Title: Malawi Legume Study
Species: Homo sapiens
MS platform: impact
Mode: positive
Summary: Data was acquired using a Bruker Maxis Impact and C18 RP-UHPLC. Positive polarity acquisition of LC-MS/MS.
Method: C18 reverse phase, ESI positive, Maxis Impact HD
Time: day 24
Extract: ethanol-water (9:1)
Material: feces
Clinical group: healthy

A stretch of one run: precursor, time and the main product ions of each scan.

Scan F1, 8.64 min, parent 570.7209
mass/charge,Rel. Int.
99.0618,98
117.0953,83
151.9935,102
200.9555,219
202.0420,83
215.1505,102
215.1723,83
226.9602,92
247.8338,98
286.8658,108
301.2900,114
526.2238,95
568.5906,151
570.7168,1000

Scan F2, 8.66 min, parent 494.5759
mass/charge,Rel. Int.
170.1417,60
184.8911,148
187.0448,55
218.8126,55
226.9586,55
242.2835,69
284.8184,98
303.1918,55
346.7897,93
446.7185,57
454.3389,88
467.8130,64
492.5248,57
494.5696,1000

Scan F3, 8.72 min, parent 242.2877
mass/charge,Rel. Int.
83.0894,42
85.1068,121
90.9816,44
115.9688,42
116.9786,52
162.1025,57
183.1005,49
184.8956,86
185.8917,79
229.8983,86
242.2865,1000

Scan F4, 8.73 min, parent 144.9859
mass/charge,Rel. Int.
116.9738,12
117.9685,17
119.9825,13
121.9703,1000
122.9721,16
123.9692,75
131.8982,14
131.9635,109
144.9835,187

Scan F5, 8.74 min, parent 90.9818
mass/charge,Rel. Int.
88.0080,1000
89.0086,243

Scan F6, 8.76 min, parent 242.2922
mass/charge,Rel. Int.
83.0937,690
99.1242,587
124.0831,793
165.0929,828
175.0928,725
184.8909,1000
197.1305,725
226.1839,621
233.8894,793

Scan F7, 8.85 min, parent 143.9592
mass/charge,Rel. Int.
121.9694,1000
122.9758,39
131.9686,312

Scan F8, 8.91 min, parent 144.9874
mass/charge,Rel. Int.
94.9498,27
116.9825,36
117.9878,34
121.9705,1000
122.9715,46
131.9676,146
144.9859,432

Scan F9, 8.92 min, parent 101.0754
mass/charge,Rel. Int.
84.0497,46
98.0124,81
99.0103,46
101.0746,1000

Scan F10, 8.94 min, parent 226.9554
mass/charge,Rel. Int.
90.9817,1000
114.9846,50
116.9750,129
145.9553,40
158.9673,381
161.9717,75
184.9688,67
185.0286,60
202.9601,62

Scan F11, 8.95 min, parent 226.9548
mass/charge,Rel. Int.
90.9808,1000
91.9839,37
119.9803,105
132.9634,40
135.9940,68
142.9926,47
143.9611,94
158.9306,49
158.9677,688
159.9716,42
161.9696,40
179.9789,40
187.1017,40
209.1178,59

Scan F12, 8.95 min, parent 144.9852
mass/charge,Rel. Int.
86.0664,19
104.0509,34
117.9853,24
119.9816,26
121.9701,1000
123.9669,17
126.9666,19
127.9807,19
129.9767,21
131.9653,131
144.9859,296

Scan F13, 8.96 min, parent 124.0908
mass/charge,Rel. Int.
83.0654,26
108.0690,26
115.9692,11
124.0907,1000

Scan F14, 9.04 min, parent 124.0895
mass/charge,Rel. Int.
83.0648,12
84.0524,6
124.0910,1000

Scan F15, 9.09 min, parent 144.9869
mass/charge,Rel. Int.
92.9519,24
121.9696,1000
123.9700,55
131.9653,210
133.9551,13
144.9849,202

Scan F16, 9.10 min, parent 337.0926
mass/charge,Rel. Int.
107.9740,1000
121.1088,640
176.0873,320
197.0348,480
221.2241,480
268.9998,740
269.0384,360
270.8492,380
277.1813,380
291.1491,320
335.2165,440
335.2710,560

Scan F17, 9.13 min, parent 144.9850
mass/charge,Rel. Int.
85.0415,18
103.9578,11
121.9699,1000
122.9748,30
123.9672,47
131.9645,135
132.9735,15
133.9679,13
135.9732,13
144.9864,267

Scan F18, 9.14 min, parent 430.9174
mass/charge,Rel. Int.
90.9830,472
115.9692,87
158.9653,212
159.9679,104
184.8914,229
220.9730,104
226.9278,188
226.9546,1000
234.1242,108
263.1516,87
284.8223,108
428.2341,101
429.2791,94
429.3132,156

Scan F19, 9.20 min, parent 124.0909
mass/charge,Rel. Int.
83.0480,9
83.0660,19
84.0692,7
124.0913,1000

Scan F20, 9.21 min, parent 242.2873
mass/charge,Rel. Int.
85.1058,143
107.9726,46
108.0350,99
134.0964,37
176.0563,39
184.8918,64
202.9042,39
211.1089,39
215.1078,37
226.1780,46
242.2871,1000

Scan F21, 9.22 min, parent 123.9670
mass/charge,Rel. Int.
82.9431,290
107.0628,261
123.9689,1000

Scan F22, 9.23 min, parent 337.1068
mass/charge,Rel. Int.
90.9843,76
132.9919,67
265.1237,56
279.1042,42
335.3257,45
337.1035,1000

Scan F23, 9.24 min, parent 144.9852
mass/charge,Rel. Int.
103.9594,11
116.9780,12
117.9855,20
121.9254,11
121.9700,1000
123.9681,57
126.9749,12
131.9645,100
144.9860,248

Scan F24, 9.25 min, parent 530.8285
mass/charge,Rel. Int.
90.9810,655
91.0444,76
158.9657,486
159.9660,71
184.8907,177
190.9051,217
191.9072,163
192.9081,71
226.9526,1000
227.9491,92
237.0030,71
336.9308,120
437.0038,90
463.2422,98

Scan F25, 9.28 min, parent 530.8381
mass/charge,Rel. Int.
90.9799,359
158.9705,151
169.1042,70
181.0484,54
184.8918,63
191.9124,54
208.9150,60
226.9538,1000
227.9591,145
252.8765,65
267.1241,86
328.8961,84
362.9267,53
367.8294,67

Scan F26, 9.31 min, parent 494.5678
mass/charge,Rel. Int.
90.9820,174
98.0725,32
158.9674,236
169.0424,39
170.0303,32
184.8958,71
190.9058,36
234.9388,36
320.8763,41
326.8756,58
338.7880,40
379.9941,37
492.9978,48
494.5681,1000

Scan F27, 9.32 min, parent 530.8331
mass/charge,Rel. Int.
90.9807,232
147.0243,116
158.9693,449
180.0397,110
190.9132,119
226.9564,1000
227.0340,89
231.9025,83
294.9319,86
362.9333,110
365.1060,98
384.7368,104
420.7915,116
528.4670,116

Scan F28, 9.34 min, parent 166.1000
mass/charge,Rel. Int.
84.0480,65
97.0812,45
120.0859,53
124.0918,715
125.0798,45
125.0965,50
126.1072,48
127.0905,50
148.0911,134
151.0082,50
166.1022,1000

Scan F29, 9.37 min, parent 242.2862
mass/charge,Rel. Int.
85.1076,81
90.9817,123
172.9895,79
173.0214,113
175.9536,66
202.9696,60
242.2883,1000

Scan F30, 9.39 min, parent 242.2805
mass/charge,Rel. Int.
85.1055,1000
86.1106,434
172.9809,210
174.9425,224
175.9323,369
224.1189,395

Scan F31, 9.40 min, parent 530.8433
mass/charge,Rel. Int.
90.9834,181
120.9695,43
140.0729,39
158.9666,318
191.9078,70
208.9205,46
209.9124,39
226.9529,1000
231.0339,43
294.9362,65
315.9219,42
352.7969,76
361.9211,37
362.9119,40

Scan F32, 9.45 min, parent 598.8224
mass/charge,Rel. Int.
90.9808,400
158.9671,390
184.8938,135
200.9609,100
226.9572,1000
238.1172,110
279.1235,100
294.9374,145
362.9344,386
394.8842,124
430.9101,214
486.8976,114
554.8469,145
596.5919,169

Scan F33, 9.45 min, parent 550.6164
mass/charge,Rel. Int.
148.9430,178
158.0327,219
177.0184,199
208.0929,226
216.9269,438
276.8874,205
298.3492,1000
316.9080,185
376.9866,192
397.3221,240
489.3984,240
508.9815,267
524.5610,219
547.2991,212

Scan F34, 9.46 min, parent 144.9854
mass/charge,Rel. Int.
103.9585,29
117.9790,25
121.9703,1000
122.9743,23
123.9496,10
123.9682,43
131.9645,146
134.9678,12
144.9864,218

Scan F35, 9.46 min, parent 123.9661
mass/charge,Rel. Int.
81.0750,271
83.0641,459
84.0633,344
123.9693,1000

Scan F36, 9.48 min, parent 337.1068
mass/charge,Rel. Int.
88.9991,74
132.9880,102
139.0903,53
163.0824,58
169.0325,56
191.0634,65
216.9315,51
217.1246,67
234.0910,60
298.9863,49
308.8141,56
335.1501,86
335.2050,56
337.1046,1000

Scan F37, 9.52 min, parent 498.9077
mass/charge,Rel. Int.
90.9828,351
158.9665,409
184.8888,151
226.9546,1000
277.1135,72
284.8171,70
301.0208,67
327.8717,88
333.8502,74
362.9223,114
388.8487,109
481.3719,72
495.5706,170
496.5716,184

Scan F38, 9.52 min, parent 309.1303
mass/charge,Rel. Int.
95.0828,69
100.1175,53
121.1067,73
140.9716,125
172.9754,132
175.9561,116
184.8936,198
240.9092,59
240.9352,76
267.2827,69
307.0802,56
307.1577,106
307.2299,63
309.1338,1000

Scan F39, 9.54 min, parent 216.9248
mass/charge,Rel. Int.
80.9522,1000
82.9405,353
90.9822,815
151.0015,151
160.0903,202
174.9598,219
190.0686,319
202.0830,244
215.2654,160

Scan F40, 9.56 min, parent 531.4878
mass/charge,Rel. Int.
90.9816,427
130.9981,32
158.9677,245
163.0052,34
191.0238,40
208.9235,46
226.9551,1000
227.9557,69
329.1126,30
362.9243,36
366.9069,36
486.8746,37
514.9079,32
531.4880,463

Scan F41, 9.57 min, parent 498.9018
mass/charge,Rel. Int.
90.9803,109
102.0810,94
158.9677,205
198.0947,72
221.0822,69
226.9267,134
226.9534,1000
284.8129,69
320.8659,134
362.9304,77
432.9627,59
433.2369,57
495.5786,121
496.5786,265

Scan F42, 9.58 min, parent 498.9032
mass/charge,Rel. Int.
90.9819,264
158.9687,289
168.9021,73
184.8922,105
195.0126,59
226.9528,1000
227.9555,76
294.9274,78
295.9021,61
361.0088,65
362.9243,180
428.9978,59
495.5796,161
497.3281,90

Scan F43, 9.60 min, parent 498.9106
mass/charge,Rel. Int.
90.9801,228
158.9667,513
226.9520,1000
228.9595,81
294.9383,156
313.8356,70
328.9141,78
362.9379,262
363.9257,92
428.9652,78
433.0179,70
466.8511,95
495.5709,184
496.5732,103

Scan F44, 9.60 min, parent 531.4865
mass/charge,Rel. Int.
90.9793,182
158.9664,167
226.9526,677
228.9618,73
252.8670,24
294.9437,40
352.8081,30
362.9011,28
362.9293,31
403.3914,25
423.1456,33
463.1092,25
516.2984,26
531.4882,1000

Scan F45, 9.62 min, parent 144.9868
mass/charge,Rel. Int.
121.9699,1000
123.9698,26
131.9654,106
144.9858,246

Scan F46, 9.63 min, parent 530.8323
mass/charge,Rel. Int.
90.9828,167
158.9673,527
184.8946,43
226.9551,1000
227.9563,43
228.9558,82
257.1346,49
265.7027,42
292.9619,36
294.9445,61
362.9315,62
486.8215,45
527.3936,48
528.7796,40

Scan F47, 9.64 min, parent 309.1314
mass/charge,Rel. Int.
90.9844,136
106.9592,109
124.0902,106
146.9185,75
171.8074,113
172.9888,143
209.0365,85
241.0036,68
242.9230,61
307.1534,78
307.1925,68
307.2257,99
307.2821,92
309.1316,1000

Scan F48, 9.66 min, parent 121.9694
mass/charge,Rel. Int.
80.9413,59
82.0703,46
119.9753,36
121.9698,1000

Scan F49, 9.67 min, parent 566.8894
mass/charge,Rel. Int.
90.9822,358
158.9663,254
160.9735,114
190.9025,114
226.9544,1000
230.9877,163
264.2838,124
282.2900,111
294.9568,101
296.9034,134
362.9254,531
430.9118,264
498.3610,127
564.3660,121

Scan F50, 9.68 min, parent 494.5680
mass/charge,Rel. Int.
85.1059,29
90.9805,159
158.9272,26
158.9664,296
190.0321,46
190.8837,27
190.9070,29
216.0987,26
219.9880,26
226.9536,189
261.1078,26
344.9319,32
351.7803,32
494.5644,1000

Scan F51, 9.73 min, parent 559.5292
mass/charge,Rel. Int.
158.9646,595
165.0414,298
172.0171,362
184.8993,287
216.9280,574
226.9522,1000
255.0422,277
290.8950,340
299.0605,351
336.9493,234
379.1682,245
518.9573,436
527.3668,266
556.3926,287

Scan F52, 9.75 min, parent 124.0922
mass/charge,Rel. Int.
83.0635,30
107.0643,8
124.0911,1000

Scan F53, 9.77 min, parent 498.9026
mass/charge,Rel. Int.
86.0018,66
90.9807,148
141.0746,56
158.9499,61
158.9699,490
163.0042,80
226.9527,1000
230.9070,52
294.9370,54
362.9298,356
430.9091,61
495.5719,361
496.3288,115
496.5681,218

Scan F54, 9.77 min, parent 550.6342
mass/charge,Rel. Int.
208.9837,26
226.9554,48
276.9545,23
288.1573,23
297.7207,23
298.3488,83
299.3512,44
300.0525,24
300.3484,27
405.8323,23
532.9841,23
547.3561,23
547.6055,26
550.6309,1000

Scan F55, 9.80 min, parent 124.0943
mass/charge,Rel. Int.
83.0667,19
84.0636,6
124.0912,1000

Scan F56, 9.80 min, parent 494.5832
mass/charge,Rel. Int.
90.9817,526
135.0049,150
158.9677,1000
160.0105,139
184.8871,196
190.9033,139
191.9102,191
226.9536,588
258.8974,134
270.3177,247
326.8708,186
355.1549,129
454.9672,175
491.3075,278

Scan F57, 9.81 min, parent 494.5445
mass/charge,Rel. Int.
90.9814,565
158.9433,94
158.9702,1000
184.8897,89
226.9267,116
226.9499,318
255.9911,94
270.3247,78
326.9433,150
354.8073,89
362.9286,258
378.0217,83
425.0003,89
492.9678,141

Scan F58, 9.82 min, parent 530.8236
mass/charge,Rel. Int.
90.9815,313
145.1124,30
158.9688,209
184.8920,50
207.9934,41
226.7426,31
226.8950,38
226.9195,54
226.9530,1000
227.9616,59
240.2689,31
294.9436,55
362.9166,82
418.9367,36

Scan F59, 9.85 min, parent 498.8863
mass/charge,Rel. Int.
90.9819,113
158.9667,376
165.9283,51
217.0875,44
226.8780,49
226.9517,1000
228.9563,64
252.8652,47
294.9221,46
362.9237,139
428.2371,44
495.5703,201
496.4172,49
496.5852,91

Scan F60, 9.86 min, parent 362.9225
mass/charge,Rel. Int.
90.9503,26
90.9817,816
106.9710,22
123.1252,34
127.0653,27
149.0858,31
158.9680,859
226.9238,40
226.9547,1000
227.9553,52
289.9698,23
296.1990,27
315.1476,25
361.2456,25
